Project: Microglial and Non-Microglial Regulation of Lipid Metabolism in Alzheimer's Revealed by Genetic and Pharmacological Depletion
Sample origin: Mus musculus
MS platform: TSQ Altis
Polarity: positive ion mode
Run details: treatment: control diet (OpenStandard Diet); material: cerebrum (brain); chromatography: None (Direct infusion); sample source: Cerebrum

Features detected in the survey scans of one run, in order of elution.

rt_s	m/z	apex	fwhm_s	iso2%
18	976.0	3.3e5	9	-
18	971.3	2.9e5	10	-
18	970.2	2.8e5	18	-
18	892.4	2.5e5	15	-
18	905.3	2.5e5	5	-
18	604.8	2.5e5	7	-
18	615.0	2.3e5	6	-
18	613.1	2.0e5	5	-
18	616.1	2.0e5	5	-
19	909.7	3.5e5	28	-
19	721.6	3.3e5	6	-
19	874.4	2.3e5	28	-
19	624.2	2.2e5	13	-
19	993.4	2.1e5	13	-
19	622.4	2.0e5	73	-
19	658.0	1.7e5	16	-
20	913.5	7.2e5	4	-
20	637.8	3.1e5	6	-
20	978.8	2.7e5	13	-
20	859.3	2.3e5	15	-
20	956.4	2.1e5	14	-
20	943.3	2.0e5	16	-
20	610.4	1.9e5	17	-
20	609.1	1.8e5	21	-
20	631.0	1.7e5	7	-
20	626.0	1.7e5	14	-
21	728.3	3.6e5	22	-
21	911.6	3.4e5	10	-
21	928.7	2.7e5	42	-
21	983.5	2.6e5	14	-
21	651.2	2.3e5	9	-
21	611.8	1.2e5	12	-
22	687.3	3.2e5	14	-
22	889.4	2.9e5	22	-
22	954.7	2.6e5	19	-
22	947.6	2.5e5	17	-
22	982.7	2.4e5	30	-
22	918.1	2.3e5	22	-
22	884.1	2.0e5	14	-
22	827.7	3.3e5	7	-
22	920.0	3.1e5	10	-
22	990.6	2.8e5	16	-
22	649.8	2.5e5	16	-
22	880.6	2.4e5	61	-
22	909.2	2.1e5	32	-
22	917.3	2.1e5	43	-
22	974.3	2.0e5	14	-
23	828.2	3.9e5	10	-
23	956.8	2.5e5	11	-
23	933.2	2.3e5	13	-
23	720.0	2.1e5	4	-
23	903.2	2.0e5	20	-
23	677.9	2.0e5	14	-
23	929.1	2.0e5	10	-
24	717.2	2.6e5	3	-
24	979.2	2.5e5	24	-
25	876.0	3.4e5	5	-
25	876.9	3.3e5	6	-
26	611.4	3.8e5	5	-
26	908.1	3.7e5	6	-
26	867.6	3.2e5	39	-
26	983.1	2.3e5	9	-
26	965.8	2.3e5	17	-
26	958.0	2.3e5	6	-
26	702.3	1.9e5	6	-
26	660.0	1.5e5	16	-
26	628.7	1.2e5	6	-
26	898.0	5.7e5	8	-
26	898.7	4.7e5	43	-
26	969.8	2.9e5	7	-
26	857.4	2.8e5	9	-
26	881.7	2.4e5	33	-
26	915.3	2.4e5	10	-
26	958.4	2.4e5	47	-
26	636.7	1.9e5	16	-
27	966.2	3.2e5	8	-
27	879.3	2.5e5	10	-
27	870.1	2.4e5	14	-
27	613.8	1.9e5	6	-
27	637.8	1.6e5	7	-
28	750.8	5.5e5	10	-
28	657.4	4.5e5	5	-
28	825.7	3.8e5	10	-
28	990.3	2.6e5	29	-
28	965.2	2.4e5	23	-
29	719.1	3.0e5	11	-
29	633.8	2.5e5	18	-
29	649.0	2.3e5	12	-
29	891.9	2.2e5	10	-
29	665.0	1.7e5	32	-
30	930.1	2.6e5	27	-
30	977.7	2.4e5	52	-
30	852.6	5.0e5	26	-
30	828.2	4.2e5	8	-
30	927.0	3.0e5	19	-
30	877.3	2.5e5	6	-
30	935.6	2.5e5	13	-
30	652.0	1.8e5	9	-
31	830.5	5.8e5	11	-
31	745.6	3.5e5	10	-
